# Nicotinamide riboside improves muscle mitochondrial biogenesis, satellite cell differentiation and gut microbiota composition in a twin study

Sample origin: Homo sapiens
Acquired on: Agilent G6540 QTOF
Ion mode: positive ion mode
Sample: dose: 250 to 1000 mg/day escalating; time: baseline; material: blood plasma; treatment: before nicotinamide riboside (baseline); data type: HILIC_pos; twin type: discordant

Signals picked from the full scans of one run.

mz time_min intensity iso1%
208.170 0.45 2.5e4 -
369.351 0.45 1.7e4 -
714.370 0.45 1.4e4 42
742.401 0.45 1.4e4 42
728.385 0.45 6.7e3 -
191.143 0.45 5.9e3 -
368.317 0.45 5.6e3 -
254.212 0.45 5.1e3 -
399.250 0.45 5.1e3 22
256.227 0.45 4.6e3 -
366.373 0.45 4.5e3 -
214.181 0.45 4.2e3 -
242.175 0.45 4.1e3 -
530.311 0.45 4.0e3 -
896.298 0.45 3.2e3 -
193.159 0.45 3.0e3 -
630.327 0.45 3.0e3 -
590.330 0.45 2.5e3 -
568.297 0.46 2.5e6 26
585.271 0.46 1.1e6 36
640.318 0.46 1.4e5 30
584.264 0.46 1.2e5 -
816.424 0.46 7.2e4 38
299.139 0.46 7.0e4 20
312.160 0.46 6.9e4 19
392.192 0.46 6.8e4 19
177.055 0.46 5.0e4 10
622.308 0.46 4.5e4 34
223.097 0.46 4.2e4 14
577.483 0.46 3.3e4 38
575.467 0.46 2.6e4 43
281.248 0.46 2.4e4 -
336.325 0.46 1.6e4 24
352.321 0.46 1.5e4 -
279.232 0.46 1.5e4 23
149.023 0.46 1.5e4 -
595.494 0.46 1.4e4 41
299.259 0.46 1.4e4 -
595.307 0.46 1.4e4 35
436.218 0.46 1.4e4 -
